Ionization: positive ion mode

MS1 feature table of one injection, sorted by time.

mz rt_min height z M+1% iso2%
470.357 25.56 1.1e4 - - -
304.637 25.56 3.6e3 - - -
469.353 25.62 1.8e4 - - -
810.433 25.62 1.0e4 - - -
540.946 25.65 3.6e4 - - -
143.118 25.65 7.9e3 - - -
609.264 25.68 1.7e4 - - -
770.266 25.68 9.3e3 - - -
609.299 25.68 7.5e3 - - -
236.184 25.71 3.2e4 - - -
811.437 25.76 5.5e3 - - -
611.287 25.79 2.4e4 - - -
224.185 25.79 1.2e4 - - -
347.076 25.79 7.6e3 - - -
810.447 25.79 6.4e3 - - -
188.019 25.79 6.4e3 - - -
810.399 25.85 2.0e4 - - -
810.378 25.85 1.6e4 - - -
195.087 25.88 7.7e3 - - -
1397.618 25.91 3.4e4 - - -
1414.646 25.91 3.1e4 - - -
1119.522 25.91 2.7e4 - - -
503.336 25.91 1.4e4 - - -
610.267 25.91 7.0e3 - - -
377.041 25.94 3.9e4 - - -
679.368 25.94 2.7e4 - - -
376.042 25.94 2.0e4 - - -
731.631 25.94 1.3e4 - - -
607.265 25.94 9.5e3 - - -
811.381 25.94 8.9e3 - - -
553.595 25.94 6.6e3 - - -
609.264 26.02 1.6e4 - - -
763.282 26.09 2.0e4 - - -
198.185 26.09 1.3e4 - - -
377.033 26.09 5.3e3 - - -
609.144 26.12 3.9e4 - - -
142.097 26.16 3.4e4 - - -
394.321 26.16 9.2e3 - - -
142.098 26.16 6.4e3 - - -
224.185 26.21 1.4e4 - - -
142.097 26.27 3.3e4 - - -
626.970 26.27 1.5e4 - - -
391.284 26.27 9.0e3 - - -
236.184 26.31 3.1e4 - - -
377.041 26.38 4.1e4 - - -
664.791 26.38 2.7e4 - - -
661.357 26.38 1.3e4 - - -
189.018 26.38 5.6e3 - - -
1119.520 26.44 4.5e4 - - -
673.281 26.44 3.5e4 - - -
1266.506 26.44 2.5e4 - - -
957.468 26.48 2.9e4 - - -
143.118 26.48 9.2e3 - - -
825.426 26.55 3.2e4 1 62 -
987.478 26.55 3.1e4 - - -
807.345 26.55 2.9e4 - - -
1029.096 26.59 3.2e4 2 95 -
394.335 26.59 1.3e4 - - -
378.043 26.59 6.9e3 - - -
731.799 26.62 2.7e4 - - -
626.970 26.68 1.7e4 - - -
266.232 26.71 3.8e4 - - -
1028.928 26.71 2.6e4 3 121 -
627.114 26.71 2.5e4 - - -
1368.612 26.74 4.2e4 - - -
627.256 26.74 1.6e4 - - -
731.298 26.78 3.3e4 3 87 -
825.373 26.78 2.1e4 1 55 -
627.401 26.78 1.3e4 - - -
731.465 26.83 3.5e4 - - -
236.184 26.83 3.1e4 - - -
1029.430 26.83 3.0e4 - - -
825.352 26.83 2.8e4 1 42 -
469.353 26.83 1.5e4 - - -
304.641 26.83 7.2e3 - - -
377.041 26.87 3.2e4 - - -
224.185 26.87 2.1e4 - - -
987.945 26.87 1.6e4 - - -
380.026 26.87 7.4e3 - - -
1235.568 26.90 3.0e4 1 71 -
260.542 26.99 4.0e4 - - -
1495.707 26.99 1.7e4 - - -
143.118 26.99 1.1e4 - - -
810.433 26.99 1.0e4 - - -
260.549 27.02 4.2e4 - - -
236.184 27.02 4.0e4 - - -
540.066 27.02 3.5e4 2 46 -
1129.366 27.02 2.4e4 - - -
173.699 27.02 1.8e4 - - -
173.698 27.02 1.2e4 - - -
173.697 27.02 1.2e4 - - -
800.109 27.06 1.5e4 - - -
520.593 27.06 1.5e4 - - -
1041.231 27.06 1.3e4 - - -
142.097 27.09 3.7e4 - - -
142.096 27.09 7.7e3 - - -
394.314 27.12 1.2e4 - - -
378.040 27.12 1.1e4 - - -
810.900 27.18 1.4e4 - - -
706.724 27.24 2.2e4 - - -
706.816 27.32 2.5e4 - - -
224.185 27.32 1.8e4 - - -
503.336 27.36 3.5e4 - - -
657.774 27.36 2.5e4 2 74 -
680.372 27.36 1.8e4 - - -
249.206 27.36 1.6e4 - - -
971.121 27.39 1.8e4 - - -
223.431 27.39 8.3e3 - - -
776.898 27.43 2.8e4 - - -
706.361 27.43 2.2e4 - - -
706.453 27.46 4.4e4 - - -
776.998 27.46 1.8e4 - - -
863.331 27.46 1.5e4 - - -
810.433 27.46 1.1e4 - - -
811.447 27.51 3.5e4 - - -
971.246 27.51 2.7e4 - - -
777.298 27.51 2.7e4 - - -
706.635 27.51 2.6e4 - - -
777.099 27.51 2.2e4 - - -
970.994 27.51 1.6e4 - - -
863.441 27.54 1.2e4 - - -
503.336 27.58 2.9e4 - - -
825.427 27.58 2.3e4 - - -
379.038 27.61 3.6e4 - - -
142.097 27.61 3.3e4 - - -
777.198 27.61 2.7e4 - - -
892.962 27.61 1.6e4 - - -
609.264 27.61 1.4e4 - - -
609.300 27.61 8.9e3 - - -
777.399 27.65 1.9e4 - - -
810.901 27.65 1.7e4 - - -
469.353 27.65 1.6e4 - - -
893.087 27.65 1.5e4 - - -
970.868 27.65 1.2e4 - - -
577.756 27.68 4.2e4 - - -
892.837 27.68 3.4e4 - - -
1019.955 27.68 2.5e4 - - -
378.031 27.68 2.3e4 - - -
706.544 27.73 3.4e4 - - -
793.856 27.73 2.5e4 - - -
541.281 27.73 1.6e4 - - -
714.470 27.76 4.2e4 - - -
706.726 27.76 3.0e4 - - -
743.113 27.76 1.2e4 - - -
198.185 27.76 9.8e3 - - -
143.118 27.76 9.7e3 - - -
532.704 27.80 4.1e4 2 60 -
236.184 27.80 3.6e4 - - -
224.185 27.80 2.1e4 - - -
743.205 27.80 2.1e4 - - -
793.411 27.84 2.5e4 - - -
595.393 27.84 2.4e4 - - -
382.029 27.84 1.1e4 - - -
1020.386 27.87 2.1e4 - - -
1495.713 27.87 1.5e4 - - -
1015.889 27.90 1.8e4 - - -
649.793 27.90 1.6e4 - - -
649.611 27.93 4.0e4 - - -
249.206 27.93 1.9e4 - - -
142.097 27.97 3.8e4 - - -
649.429 27.97 3.3e4 - - -
595.560 27.97 2.7e4 - - -
267.551 27.97 2.7e4 - - -
892.462 27.97 2.4e4 - - -
1143.380 27.97 2.0e4 1 80 -
267.556 27.97 1.7e4 - - -
376.033 28.00 2.9e4 - - -
267.550 28.00 2.2e4 - - -
267.558 28.00 1.8e4 - - -
714.772 28.03 2.0e4 - - -
376.042 28.03 1.8e4 - - -
988.419 28.03 1.1e4 - - -
593.114 28.07 4.2e4 - - -
649.701 28.07 3.7e4 - - -
1020.244 28.07 3.1e4 - - -
809.358 28.07 2.3e4 - - -
793.522 28.10 4.1e4 - - -
793.633 28.10 4.1e4 - - -
266.232 28.10 3.9e4 - - -
595.310 28.10 2.3e4 3 83 -
649.245 28.10 2.1e4 - - -
988.450 28.10 1.2e4 - - -
793.745 28.13 4.1e4 - - -
892.837 28.13 3.8e4 - - -
1019.956 28.13 3.0e4 - - -
525.714 28.13 2.3e4 - - -
810.379 28.13 1.9e4 - - -
714.069 28.16 2.9e4 - - -
892.962 28.16 2.4e4 - - -
377.041 28.21 4.0e4 - - -
971.425 28.21 2.1e4 1 47 -
893.089 28.21 1.7e4 - - -
892.586 28.25 3.6e4 - - -
1020.099 28.25 3.4e4 - - -
1020.526 28.25 1.5e4 - - -
811.385 28.25 9.2e3 - - -
236.184 28.28 3.2e4 - - -
1020.385 28.28 2.4e4 - - -
714.671 28.31 4.0e4 - - -
892.712 28.31 3.0e4 - - -
